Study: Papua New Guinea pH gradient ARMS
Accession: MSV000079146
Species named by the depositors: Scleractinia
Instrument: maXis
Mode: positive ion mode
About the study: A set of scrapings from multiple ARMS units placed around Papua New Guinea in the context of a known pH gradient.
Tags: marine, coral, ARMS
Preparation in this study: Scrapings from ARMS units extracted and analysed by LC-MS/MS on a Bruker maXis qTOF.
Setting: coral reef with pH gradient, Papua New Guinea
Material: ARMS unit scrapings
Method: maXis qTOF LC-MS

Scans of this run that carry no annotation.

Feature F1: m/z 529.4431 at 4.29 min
{114.104, 321}
{131.128, 249}
{132.133, 112}
{140.115, 160}
{155.059, 114}
{157.073, 126}
{159.117, 104}
{214.931, 102}
{231.111, 110}
{236.926, 112}
{238.073, 104}
{242.147, 134}
{273.122, 120}
{279.157, 110}
{291.045, 114}
{294.174, 112}
{319.299, 130}
{322.126, 104}
{328.843, 102}
{333.890, 116}
{335.127, 118}
{341.170, 102}
{353.243, 124}
{355.942, 108}
{366.123, 128}
{426.233, 116}
{445.398, 134}
{450.211, 110}
{470.933, 104}
{485.346, 285}
{486.361, 142}
{487.242, 108}
{487.437, 341}
{488.439, 179}
{512.139, 136}
{529.446, 999}

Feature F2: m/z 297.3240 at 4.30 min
{98.096, 67}
{123.042, 68}
{124.079, 65}
{127.072, 77}
{130.144, 68}
{142.065, 68}
{144.041, 70}
{158.928, 122}
{161.142, 65}
{162.121, 70}
{167.079, 73}
{169.017, 71}
{169.056, 67}
{175.149, 90}
{177.098, 77}
{185.005, 81}
{186.927, 68}
{207.146, 77}
{216.925, 87}
{226.248, 90}
{233.109, 68}
{236.237, 70}
{238.251, 999}
{239.254, 128}
{240.971, 84}
{252.266, 469}
{253.270, 108}
{265.165, 95}
{267.289, 66}
{269.296, 499}
{270.299, 149}
{280.242, 67}
{280.299, 130}
{281.310, 89}
{295.304, 198}
{297.324, 598}

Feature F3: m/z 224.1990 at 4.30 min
{96.078, 187}
{97.991, 181}
{101.953, 456}
{109.066, 155}
{109.101, 161}
{112.113, 146}
{119.094, 256}
{131.072, 198}
{133.110, 161}
{134.945, 155}
{137.025, 152}
{138.038, 181}
{143.009, 201}
{143.957, 158}
{143.998, 164}
{149.054, 144}
{154.893, 144}
{155.039, 161}
{160.985, 149}
{166.070, 152}
{170.997, 175}
{173.137, 161}
{176.974, 144}
{179.066, 321}
{181.897, 164}
{184.943, 161}
{186.117, 146}
{187.057, 166}
{188.921, 155}
{189.050, 241}
{194.224, 152}
{203.158, 181}
{207.025, 155}
{210.178, 169}
{215.191, 244}
{224.199, 999}

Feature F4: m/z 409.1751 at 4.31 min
{109.105, 39}
{135.091, 30}
{149.059, 77}
{165.052, 41}
{173.059, 44}
{174.058, 37}
{176.070, 248}
{179.070, 296}
{188.069, 106}
{189.072, 33}
{199.088, 33}
{202.084, 127}
{204.066, 75}
{206.081, 197}
{207.081, 36}
{208.207, 43}
{217.091, 42}
{220.101, 46}
{229.097, 174}
{230.104, 452}
{231.112, 999}
{232.115, 143}
{233.118, 38}
{235.104, 48}
{244.122, 49}
{249.138, 32}
{254.213, 37}
{260.114, 180}
{261.122, 485}
{262.126, 64}
{279.157, 37}
{306.155, 36}
{407.160, 49}
{409.177, 601}

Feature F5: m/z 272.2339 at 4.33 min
{90.884, 66}
{93.084, 77}
{94.076, 65}
{96.082, 58}
{98.096, 387}
{100.073, 112}
{105.080, 64}
{107.083, 153}
{120.079, 102}
{122.094, 64}
{127.099, 999}
{128.105, 71}
{129.073, 100}
{135.119, 90}
{154.121, 62}
{154.163, 62}
{158.032, 73}
{164.140, 174}
{164.165, 64}
{171.146, 127}
{181.156, 122}
{182.139, 59}
{183.149, 213}
{184.148, 152}
{189.924, 66}
{190.159, 135}
{196.206, 61}
{197.164, 197}
{212.142, 71}
{219.074, 60}
{223.187, 63}
{224.196, 78}
{232.936, 77}
{256.943, 59}
{266.220, 62}
{272.231, 67}

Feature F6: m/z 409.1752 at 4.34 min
{140.035, 59}
{148.050, 58}
{153.061, 64}
{161.182, 73}
{174.055, 97}
{176.066, 183}
{179.067, 148}
{186.103, 73}
{190.088, 63}
{202.088, 157}
{206.081, 131}
{209.110, 71}
{219.088, 61}
{229.098, 178}
{230.105, 254}
{231.111, 999}
{232.114, 116}
{235.111, 95}
{237.079, 59}
{249.123, 60}
{252.121, 62}
{261.124, 522}
{262.123, 158}
{263.129, 61}
{269.137, 116}
{274.129, 71}
{277.050, 80}
{281.110, 60}
{282.132, 60}
{290.038, 71}
{312.983, 92}
{316.157, 61}
{356.167, 72}
{365.046, 62}
{377.144, 59}
{409.180, 376}

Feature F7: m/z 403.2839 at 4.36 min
{112.128, 170}
{119.958, 155}
{133.162, 161}
{152.146, 173}
{182.104, 158}
{182.908, 185}
{185.060, 215}
{189.116, 194}
{194.079, 155}
{206.951, 155}
{221.137, 164}
{229.167, 209}
{231.054, 161}
{235.110, 167}
{240.061, 197}
{242.051, 161}
{258.026, 161}
{260.937, 149}
{267.100, 170}
{273.109, 215}
{279.114, 179}
{281.046, 158}
{283.028, 170}
{285.107, 158}
{298.133, 185}
{301.037, 191}
{302.112, 191}
{313.300, 209}
{315.244, 149}
{332.786, 155}
{363.935, 149}
{385.116, 158}
{386.246, 152}
{387.275, 233}
{401.273, 173}
{403.287, 999}

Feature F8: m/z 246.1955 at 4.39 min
{91.068, 143}
{93.050, 207}
{104.998, 90}
{105.071, 120}
{106.954, 131}
{116.951, 105}
{117.068, 141}
{120.084, 146}
{123.082, 108}
{127.054, 146}
{130.892, 115}
{135.085, 179}
{136.981, 123}
{141.024, 92}
{147.102, 92}
{154.079, 90}
{160.987, 177}
{163.131, 110}
{168.102, 123}
{173.119, 120}
{174.103, 999}
{175.110, 138}
{177.021, 113}
{186.131, 195}
{187.124, 156}
{188.118, 172}
{189.128, 200}
{190.131, 136}
{192.911, 125}
{204.148, 635}
{205.157, 190}
{214.162, 138}
{215.159, 131}
{241.120, 110}
{244.204, 592}
{246.194, 720}

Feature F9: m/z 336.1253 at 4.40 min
{104.051, 105}
{106.069, 135}
{119.087, 219}
{122.061, 112}
{130.075, 107}
{131.085, 124}
{133.099, 107}
{136.058, 114}
{138.022, 319}
{140.016, 107}
{143.084, 234}
{153.068, 105}
{157.100, 570}
{158.099, 176}
{164.039, 379}
{168.094, 354}
{171.114, 114}
{174.144, 114}
{178.016, 159}
{181.102, 107}
{183.117, 999}
{184.122, 433}
{185.126, 245}
{188.033, 118}
{194.111, 114}
{199.139, 201}
{205.008, 112}
{226.155, 167}
{229.159, 118}
{239.127, 135}
{242.178, 109}
{254.152, 152}
{293.111, 219}
{308.129, 719}
{309.136, 227}
{336.120, 176}

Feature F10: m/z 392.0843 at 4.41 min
{97.072, 128}
{108.006, 114}
{121.064, 453}
{122.068, 126}
{130.087, 118}
{131.081, 112}
{143.072, 277}
{160.078, 124}
{183.112, 108}
{210.126, 175}
{210.998, 147}
{212.052, 120}
{219.103, 141}
{221.988, 194}
{222.992, 249}
{223.988, 999}
{224.991, 161}
{226.107, 112}
{229.061, 159}
{232.098, 112}
{232.963, 122}
{233.042, 112}
{235.082, 135}
{266.141, 122}
{279.147, 133}
{298.250, 120}
{306.117, 114}
{321.247, 124}
{333.148, 130}
{343.220, 116}
{368.020, 122}
{374.075, 298}
{374.108, 145}
{375.087, 190}
{376.121, 118}
{392.087, 312}

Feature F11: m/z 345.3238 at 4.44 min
{91.054, 144}
{96.080, 126}
{105.069, 178}
{108.078, 126}
{111.080, 184}
{119.072, 178}
{120.879, 129}
{136.069, 149}
{136.109, 141}
{143.087, 126}
{145.101, 175}
{163.070, 169}
{171.121, 146}
{183.112, 144}
{184.075, 161}
{186.070, 152}
{192.165, 184}
{198.120, 144}
{201.928, 149}
{204.109, 169}
{208.212, 166}
{216.925, 178}
{231.910, 198}
{238.143, 138}
{241.973, 164}
{253.107, 155}
{255.080, 169}
{256.114, 164}
{261.168, 126}
{287.261, 123}
{288.272, 169}
{299.120, 146}
{303.202, 129}
{316.289, 149}
{317.284, 178}
{345.326, 999}

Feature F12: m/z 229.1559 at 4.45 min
{72.990, 18}
{112.116, 17}
{113.116, 29}
{129.151, 21}
{133.084, 21}
{140.018, 19}
{155.143, 24}
{156.138, 36}
{157.092, 22}
{167.107, 21}
{171.103, 18}
{176.122, 19}
{177.123, 27}
{178.114, 19}
{179.111, 22}
{182.091, 21}
{183.111, 28}
{185.062, 19}
{185.115, 25}
{186.024, 21}
{186.119, 28}
{187.133, 25}
{190.131, 27}
{200.133, 20}
{206.933, 19}
{208.146, 45}
{209.108, 27}
{210.111, 63}
{211.122, 53}
{217.156, 29}
{221.144, 63}
{227.142, 17}
{229.156, 999}

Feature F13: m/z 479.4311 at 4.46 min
{107.049, 48}
{112.116, 64}
{129.135, 54}
{133.059, 53}
{133.086, 52}
{134.999, 47}
{156.106, 45}
{156.138, 680}
{157.138, 163}
{179.140, 57}
{193.110, 51}
{216.102, 56}
{223.127, 50}
{227.211, 791}
{228.214, 152}
{236.200, 999}
{237.202, 115}
{239.093, 45}
{265.106, 47}
{266.888, 51}
{289.214, 53}
{296.181, 49}
{305.257, 54}
{307.274, 935}
{308.276, 281}
{310.288, 58}
{333.217, 51}
{345.125, 61}
{347.139, 59}
{350.207, 55}
{371.916, 51}
{387.885, 49}
{405.191, 46}
{406.895, 49}
{407.148, 53}
{479.428, 55}

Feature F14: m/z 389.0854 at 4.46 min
{91.058, 137}
{109.103, 119}
{119.084, 126}
{121.065, 506}
{122.072, 137}
{136.085, 135}
{143.073, 403}
{149.020, 144}
{150.094, 163}
{162.097, 124}
{163.070, 115}
{165.990, 147}
{168.092, 119}
{183.121, 121}
{185.100, 144}
{185.135, 137}
{190.121, 117}
{195.117, 140}
{213.079, 140}
{221.992, 999}
{222.996, 128}
{223.987, 745}
{224.993, 137}
{231.177, 117}
{232.095, 137}
{232.927, 119}
{234.003, 156}
{250.985, 154}
{265.097, 119}
{273.111, 133}
{278.155, 247}
{292.143, 220}
{330.031, 140}
{334.253, 119}
{356.167, 126}
{372.239, 163}

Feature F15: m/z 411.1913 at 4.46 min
{97.078, 253}
{98.080, 152}
{108.091, 154}
{125.059, 157}
{135.042, 309}
{140.073, 294}
{144.065, 150}
{165.070, 154}
{165.130, 147}
{172.057, 183}
{173.093, 145}
{176.068, 159}
{178.087, 287}
{179.066, 287}
{184.102, 154}
{200.091, 174}
{215.150, 159}
{218.078, 244}
{222.115, 135}
{229.152, 138}
{231.111, 200}
{233.126, 746}
{234.129, 145}
{245.126, 169}
{246.128, 268}
{247.058, 152}
{263.139, 577}
{274.152, 157}
{274.979, 215}
{275.137, 999}
{276.141, 188}
{295.113, 140}
{331.867, 176}
{375.240, 145}
{409.171, 152}
{411.191, 975}

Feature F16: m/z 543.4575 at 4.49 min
{61.945, 78}
{139.106, 77}
{160.123, 91}
{181.128, 94}
{195.031, 89}
{197.138, 77}
{227.123, 91}
{227.174, 107}
{238.178, 85}
{252.193, 80}
{255.023, 83}
{255.112, 95}
{257.103, 86}
{260.207, 85}
{279.154, 78}
{290.079, 78}
{303.109, 85}
{316.171, 77}
{354.183, 80}
{355.135, 86}
{364.189, 78}
{378.122, 78}
{395.986, 81}
{403.127, 80}
{432.468, 94}
{444.193, 91}
{451.496, 98}
{464.156, 103}
{469.798, 78}
{471.335, 100}
{494.738, 86}
{501.452, 299}
{503.515, 89}
{524.409, 85}
{541.758, 91}
{543.459, 999}

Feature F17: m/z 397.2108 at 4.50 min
{97.080, 122}
{98.078, 140}
{111.091, 147}
{112.110, 277}
{114.062, 133}
{121.069, 235}
{133.061, 133}
{137.058, 129}
{148.082, 138}
{157.023, 144}
{165.112, 126}
{166.124, 133}
{179.069, 406}
{191.073, 183}
{193.157, 135}
{194.915, 201}
{204.061, 135}
{204.125, 122}
{219.147, 999}
{220.150, 255}
{223.092, 131}
{232.129, 151}
{234.098, 135}
{249.143, 124}
{251.969, 142}
{274.130, 169}
{275.138, 124}
{276.144, 153}
{281.089, 131}
{289.212, 135}
{295.175, 126}
{328.862, 160}
{330.915, 126}
{340.061, 124}
{354.164, 133}
{397.212, 442}

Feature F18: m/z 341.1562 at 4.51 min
{98.096, 72}
{114.104, 77}
{119.087, 95}
{133.100, 63}
{141.054, 67}
{143.092, 81}
{149.064, 66}
{150.088, 77}
{151.950, 64}
{157.099, 59}
{163.111, 60}
{177.162, 70}
{181.059, 59}
{181.091, 59}
{183.116, 106}
{183.148, 64}
{187.150, 64}
{188.916, 60}
{211.113, 71}
{212.113, 61}
{212.146, 146}
{213.145, 70}
{230.154, 229}
{231.158, 114}
{238.126, 65}
{240.139, 443}
{254.190, 485}
{279.189, 120}
{280.187, 81}
{281.200, 166}
{282.186, 999}
{283.189, 160}
{284.191, 70}
{296.213, 151}
{322.194, 64}
{324.208, 93}

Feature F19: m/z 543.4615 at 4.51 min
{131.131, 685}
{147.081, 697}
{163.149, 825}
{168.981, 720}
{175.054, 616}
{190.130, 616}
{195.110, 616}
{224.999, 685}
{241.098, 558}
{247.140, 685}
{262.828, 662}
{266.928, 650}
{281.189, 848}
{299.130, 604}
{300.913, 639}
{310.145, 569}
{325.187, 616}
{337.965, 616}
{345.148, 604}
{356.044, 685}
{363.176, 732}
{365.071, 755}
{370.104, 581}
{387.683, 569}
{395.488, 801}
{401.969, 685}
{405.204, 581}
{424.461, 732}
{438.124, 569}
{451.497, 801}
{483.327, 592}
{495.146, 558}
{501.444, 999}
{512.353, 813}
{514.196, 604}
{525.407, 558}

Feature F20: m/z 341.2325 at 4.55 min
{99.050, 144}
{101.017, 160}
{135.078, 168}
{139.073, 146}
{145.070, 168}
{157.099, 144}
{173.056, 149}
{183.115, 224}
{190.095, 620}
{203.104, 149}
{208.115, 189}
{212.141, 200}
{213.040, 149}
{216.108, 146}
{219.118, 146}
{221.087, 165}
{225.142, 155}
{230.153, 165}
{230.186, 144}
{240.138, 570}
{241.153, 245}
{252.231, 155}
{254.191, 272}
{260.114, 155}
{266.154, 149}
{270.140, 146}
{271.132, 170}
{272.123, 155}
{279.190, 386}
{281.208, 144}
{282.185, 999}
{283.186, 376}
{296.208, 216}
{324.204, 408}
{325.220, 163}
{341.234, 306}

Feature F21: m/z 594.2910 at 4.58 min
{104.108, 179}
{115.087, 192}
{116.094, 202}
{147.047, 182}
{165.125, 175}
{212.131, 175}
{217.137, 165}
{226.116, 182}
{239.174, 165}
{249.112, 182}
{270.232, 218}
{278.210, 172}
{280.206, 248}
{350.265, 165}
{359.182, 999}
{361.195, 189}
{379.117, 185}
{380.657, 175}
{387.154, 169}
{398.812, 199}
{404.259, 172}
{407.206, 195}
{421.211, 331}
{425.207, 189}
{451.712, 169}
{471.258, 169}
{476.018, 192}
{481.282, 248}
{497.105, 179}
{512.234, 182}
{532.222, 169}
{555.740, 218}
{556.275, 225}
{560.173, 165}
{578.275, 199}
{592.296, 175}

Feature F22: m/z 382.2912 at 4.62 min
{108.035, 145}
{111.076, 168}
{114.058, 184}
{121.096, 149}
{124.077, 210}
{137.060, 213}
{138.919, 184}
{145.101, 184}
{153.038, 194}
{160.075, 142}
{173.088, 239}
{197.102, 188}
{201.169, 178}
{203.104, 210}
{209.115, 181}
{211.109, 152}
{216.038, 158}
{251.151, 171}
{261.040, 213}
{272.872, 145}
{275.049, 152}
{277.106, 178}
{281.974, 188}
{282.937, 142}
{292.181, 162}
{321.077, 162}
{329.201, 175}
{332.165, 168}
{333.120, 194}
{341.217, 142}
{343.231, 168}
{363.328, 184}
{366.262, 200}
{377.143, 162}
{377.201, 168}
{382.292, 999}

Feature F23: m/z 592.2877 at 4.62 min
{121.100, 169}
{141.083, 160}
{144.053, 146}
{155.082, 154}
{171.088, 166}
{175.123, 175}
{182.075, 154}
{196.092, 160}
{215.071, 175}
{219.147, 160}
{266.203, 143}
{280.200, 224}
{285.238, 181}
{341.178, 184}
{342.181, 195}
{348.127, 186}
{359.099, 149}
{359.182, 999}
{360.193, 218}
{411.667, 160}
{413.191, 201}
{434.968, 166}
{472.269, 198}
{480.068, 163}
{521.252, 312}
{522.246, 312}
{529.278, 151}
{530.194, 210}
{536.781, 169}
{537.224, 149}
{542.222, 186}
{543.771, 154}
{567.336, 189}
{578.296, 143}
{578.808, 143}
{579.536, 172}

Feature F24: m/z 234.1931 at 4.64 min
{91.056, 163}
{105.000, 183}
{106.983, 157}
{107.094, 226}
{111.044, 186}
{132.110, 221}
{133.102, 224}
{134.103, 148}
{135.011, 171}
{140.920, 165}
{142.978, 160}
{143.080, 160}
{148.113, 148}
{149.131, 139}
{150.128, 267}
{152.055, 168}
{152.972, 168}
{157.090, 154}
{163.009, 148}
{164.145, 200}
{176.120, 154}
{180.040, 151}
{180.112, 226}
{183.089, 151}
{185.035, 186}
{187.123, 157}
{192.175, 999}
{193.175, 229}
{194.174, 177}
{195.068, 154}
{200.140, 165}
{201.135, 154}
{204.906, 157}
{224.137, 200}
{227.090, 171}
{234.197, 229}

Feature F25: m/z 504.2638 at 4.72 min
{101.067, 92}
{141.083, 95}
{151.075, 104}
{152.070, 90}
{159.079, 125}
{165.046, 99}
{175.070, 113}
{176.080, 95}
{176.138, 109}
{189.099, 99}
{191.102, 109}
{205.048, 102}
{207.083, 92}
{226.817, 104}
{233.083, 90}
{245.132, 106}
{250.086, 109}
{260.092, 124}
{274.281, 118}
{286.045, 97}
{288.183, 108}
{295.175, 97}
{298.927, 94}
{302.676, 152}
{304.840, 104}
{329.215, 115}
{345.110, 99}
{405.095, 95}
{420.721, 150}
{451.225, 115}
{462.904, 113}
{468.246, 95}
{486.247, 180}
{486.319, 99}
{487.263, 104}
{504.266, 999}

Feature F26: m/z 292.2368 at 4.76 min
{96.061, 246}
{106.067, 159}
{109.097, 156}
{122.101, 165}
{126.060, 153}
{130.076, 151}
{131.088, 168}
{133.099, 165}
{134.073, 153}
{135.081, 139}
{135.117, 174}
{137.063, 188}
{145.104, 226}
{149.098, 139}
{158.999, 151}
{159.117, 174}
{161.026, 165}
{161.066, 185}
{162.136, 281}
{165.115, 139}
{173.103, 153}
{175.110, 180}
{190.171, 151}
{203.019, 185}
{204.149, 168}
{206.123, 142}
{207.926, 142}
{208.178, 148}
{214.051, 151}
{216.188, 142}
{232.204, 698}
{257.103, 171}
{258.052, 220}
{274.228, 562}
{275.234, 200}
{292.240, 999}

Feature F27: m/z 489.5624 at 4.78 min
{120.081, 251}
{146.096, 154}
{146.117, 111}
{156.080, 999}
{157.084, 320}
{171.074, 88}
{180.069, 104}
{196.131, 93}
{248.166, 106}
{249.122, 180}
{271.144, 90}
{273.102, 109}
{274.174, 92}
{293.151, 92}
{293.195, 90}
{295.133, 93}
{301.191, 249}
{305.125, 160}
{313.153, 95}
{328.117, 93}
{340.134, 462}
{341.146, 138}
{349.145, 104}
{362.136, 139}
{415.886, 93}
{439.539, 90}
{440.214, 101}
{453.541, 106}
{464.235, 107}
{471.896, 109}
{474.208, 128}
{477.881, 97}
{478.883, 101}
{479.185, 125}
{480.290, 159}
{482.713, 95}

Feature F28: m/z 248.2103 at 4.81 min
{97.031, 35}
{101.045, 32}
{105.068, 50}
{108.079, 54}
{119.086, 53}
{121.026, 52}
{121.103, 63}
{122.099, 36}
{133.100, 45}
{134.098, 35}
{136.113, 32}
{145.102, 34}
{147.114, 53}
{148.113, 32}
{150.105, 131}
{150.127, 59}
{152.053, 35}
{152.952, 33}
{164.142, 88}
{165.156, 33}
{176.116, 63}
{182.102, 32}
{190.132, 593}
{191.139, 197}
{192.149, 100}
{204.148, 87}
{204.170, 50}
{205.150, 50}
{205.155, 32}
{206.188, 264}
{207.192, 52}
{231.181, 72}
{232.102, 31}
{233.188, 38}
{237.098, 35}
{248.212, 999}

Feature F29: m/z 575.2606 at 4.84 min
{143.085, 113}
{144.043, 122}
{148.060, 135}
{157.080, 106}
{183.153, 111}
{184.074, 228}
{225.076, 122}
{235.055, 129}
{243.105, 117}
{244.096, 133}
{248.202, 115}
{249.162, 117}
{254.166, 117}
{274.017, 146}
{299.122, 999}
{299.157, 157}
{300.140, 111}
{301.129, 140}
{303.095, 155}
{310.892, 113}
{343.095, 129}
{351.066, 115}
{391.973, 120}
{414.251, 129}
{442.316, 111}
{444.915, 151}
{477.273, 133}
{482.186, 124}
{485.675, 120}
{487.141, 131}
{490.251, 117}
{501.258, 131}
{511.725, 133}
{532.166, 111}
{538.054, 126}
{558.328, 124}

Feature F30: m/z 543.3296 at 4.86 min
{123.046, 303}
{142.935, 168}
{144.101, 218}
{164.124, 168}
{166.108, 221}
{169.131, 171}
{202.129, 180}
{238.227, 168}
{254.099, 161}
{276.120, 164}
{277.219, 212}
{295.069, 228}
{328.995, 164}
{329.089, 171}
{332.118, 161}
{341.997, 291}
{363.127, 190}
{367.074, 243}
{386.985, 187}
{389.240, 171}
{392.880, 190}
{394.187, 187}
{395.464, 212}
{395.983, 196}
{415.062, 161}
{419.000, 225}
{432.663, 168}
{448.086, 202}
{451.492, 183}
{464.173, 196}
{497.181, 180}
{498.491, 174}
{498.703, 262}
{513.320, 171}
{522.387, 190}
{543.335, 999}

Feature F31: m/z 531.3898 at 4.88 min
{121.103, 78}
{131.083, 90}
{135.986, 74}
{136.065, 77}
{149.057, 68}
{157.040, 71}
{175.112, 77}
{189.135, 79}
{193.124, 77}
{214.922, 70}
{253.145, 68}
{263.011, 113}
{271.080, 75}
{277.182, 68}
{294.151, 78}
{300.126, 95}
{304.181, 85}
{307.232, 81}
{327.187, 77}
{344.191, 75}
{345.018, 70}
{359.181, 97}
{369.098, 79}
{386.073, 70}
{395.175, 78}
{401.203, 70}
{445.284, 74}
{471.072, 74}
{478.326, 70}
{510.002, 70}
{510.335, 75}
{513.383, 71}
{514.375, 118}
{529.360, 178}
{529.736, 82}
{531.393, 999}

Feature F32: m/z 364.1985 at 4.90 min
{106.042, 51}
{106.065, 47}
{108.089, 51}
{110.062, 76}
{117.059, 52}
{121.103, 51}
{134.095, 102}
{138.104, 49}
{143.032, 50}
{143.085, 87}
{149.083, 46}
{158.949, 51}
{159.110, 55}
{162.093, 46}
{165.115, 68}
{170.098, 50}
{178.167, 64}
{180.100, 85}
{181.104, 50}
{187.136, 61}
{194.116, 51}
{199.057, 49}
{201.109, 45}
{203.036, 47}
{208.091, 47}
{222.124, 54}
{222.982, 47}
{228.911, 49}
{232.918, 50}
{241.120, 46}
{251.161, 59}
{280.092, 50}
{288.207, 53}
{292.055, 61}
{321.188, 90}
{364.200, 999}

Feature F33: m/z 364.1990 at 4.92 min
{91.056, 70}
{105.070, 79}
{114.100, 66}
{119.087, 78}
{120.082, 57}
{121.065, 58}
{122.029, 62}
{122.101, 71}
{124.117, 65}
{128.063, 76}
{130.069, 57}
{135.085, 72}
{140.038, 62}
{141.039, 113}
{159.082, 66}
{164.106, 64}
{174.999, 64}
{181.056, 61}
{188.918, 81}
{189.090, 70}
{191.072, 59}
{191.102, 59}
{193.091, 61}
{204.075, 70}
{207.057, 61}
{232.107, 93}
{244.114, 77}
{245.082, 69}
{265.999, 59}
{304.893, 70}
{305.132, 63}
{307.170, 60}
{321.191, 100}
{347.171, 106}
{362.231, 60}
{364.201, 999}

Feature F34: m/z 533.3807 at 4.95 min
{122.092, 56}
{128.068, 53}
{161.099, 55}
{171.015, 60}
{185.038, 49}
{187.155, 57}
{194.132, 49}
{194.937, 53}
{199.150, 61}
{203.109, 49}
{221.096, 53}
{242.131, 49}
{254.020, 53}
{261.159, 50}
{291.086, 49}
{313.131, 48}
{328.147, 66}
{334.177, 51}
{336.258, 60}
{358.386, 52}
{400.861, 64}
{403.231, 55}
{413.081, 54}
{436.093, 50}
{436.679, 63}
{439.716, 58}
{453.240, 57}
{457.176, 65}
{472.210, 51}
{479.214, 61}
{513.342, 55}
{514.376, 59}
{515.356, 51}
{530.351, 89}
{531.370, 199}
{533.381, 999}

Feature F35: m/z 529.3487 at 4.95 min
{105.073, 166}
{107.049, 127}
{112.085, 127}
{137.060, 157}
{148.069, 127}
{173.056, 137}
{197.004, 145}
{217.186, 149}
{222.154, 125}
{227.144, 135}
{242.125, 132}
{244.111, 132}
{258.096, 130}
{264.100, 162}
{277.172, 179}
{320.193, 130}
{331.114, 152}
{333.181, 132}
{338.191, 154}
{345.884, 149}
{390.127, 152}
{397.178, 127}
{397.997, 142}
{399.937, 130}
{405.488, 159}
{422.367, 145}
{484.119, 125}
{486.161, 140}
{486.276, 125}
{488.283, 154}
{490.145, 125}
{491.265, 135}
{497.198, 135}
{527.304, 215}
{527.362, 267}
{529.352, 999}

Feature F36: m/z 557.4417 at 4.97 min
{95.084, 128}
{107.092, 119}
{123.117, 130}
{142.937, 119}
{157.105, 135}
{164.144, 999}
{165.145, 250}
{186.095, 137}
{205.944, 128}
{214.083, 128}
{217.096, 124}
{220.942, 115}
{252.219, 122}
{310.124, 124}
{320.261, 124}
{325.780, 124}
{338.278, 117}
{353.180, 119}
{355.694, 135}
{374.089, 140}
{378.122, 142}
{395.112, 124}
{401.132, 160}
{408.318, 185}
{409.323, 155}
{414.146, 117}
{458.211, 146}
{460.292, 124}
{461.283, 133}
{499.144, 126}
{515.431, 326}
{516.421, 205}
{518.341, 122}
{520.256, 126}
{530.474, 128}
{557.442, 513}

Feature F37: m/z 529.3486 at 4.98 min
{116.073, 174}
{119.083, 138}
{141.095, 136}
{179.077, 126}
{187.098, 121}
{188.916, 136}
{195.023, 112}
{195.059, 169}
{195.135, 117}
{201.028, 117}
{212.105, 128}
{229.050, 136}
{229.197, 119}
{244.086, 112}
{247.146, 140}
{249.127, 121}
{256.153, 121}
{266.116, 138}
{268.142, 124}
{292.143, 133}
{292.940, 131}
{303.144, 119}
{355.308, 136}
{380.098, 114}
{399.169, 114}
{402.145, 171}
{406.222, 157}
{409.707, 138}
{431.199, 112}
{468.105, 131}
{471.167, 145}
{473.013, 119}
{488.187, 119}
{500.091, 138}
{508.323, 117}
{529.351, 999}

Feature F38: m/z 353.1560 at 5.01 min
{98.096, 214}
{109.099, 195}
{123.042, 151}
{123.084, 163}
{131.085, 182}
{135.029, 185}
{155.076, 176}
{161.102, 229}
{161.137, 141}
{174.131, 132}
{177.096, 189}
{180.037, 198}
{182.104, 157}
{187.142, 151}
{191.025, 176}
{196.123, 138}
{201.126, 166}
{205.060, 157}
{207.051, 170}
{216.929, 160}
{227.030, 154}
{243.061, 226}
{247.162, 157}
{257.186, 163}
{264.068, 195}
{274.076, 201}
{279.081, 132}
{282.911, 141}
{283.111, 170}
{290.934, 160}
{312.166, 151}
{312.375, 141}
{313.156, 141}
{328.133, 157}
{337.244, 151}
{353.151, 999}

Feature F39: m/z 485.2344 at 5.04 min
{112.098, 103}
{119.070, 124}
{123.081, 103}
{126.054, 101}
{130.056, 101}
{153.053, 107}
{156.137, 97}
{185.106, 112}
{219.062, 131}
{224.158, 116}
{237.153, 131}
{252.076, 96}
{269.987, 101}
{272.054, 112}
{281.093, 103}
{283.149, 105}
{290.873, 114}
{291.066, 96}
{302.164, 109}
{341.122, 99}
{350.858, 120}
{354.277, 111}
{367.219, 120}
{370.142, 112}
{384.656, 107}
{386.950, 107}
{393.192, 96}
{399.221, 107}
{406.210, 97}
{416.995, 122}
{447.126, 107}
{450.191, 103}
{453.304, 122}
{462.053, 206}
{483.235, 103}
{485.235, 999}

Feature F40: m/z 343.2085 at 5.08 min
{95.087, 105}
{97.032, 79}
{105.071, 88}
{113.133, 78}
{115.054, 88}
{121.059, 91}
{123.121, 79}
{131.004, 77}
{131.086, 169}
{135.006, 93}
{141.068, 118}
{146.080, 217}
{154.972, 78}
{157.048, 78}
{165.158, 85}
{181.015, 81}
{183.118, 106}
{183.174, 266}
{185.043, 88}
{195.098, 100}
{201.136, 110}
{206.024, 109}
{208.115, 77}
{226.131, 79}
{240.231, 592}
{241.230, 192}
{252.120, 107}
{255.029, 162}
{283.195, 100}
{292.260, 323}
{297.206, 105}
{310.270, 183}
{313.268, 85}
{326.243, 105}
{328.285, 146}
{343.209, 999}
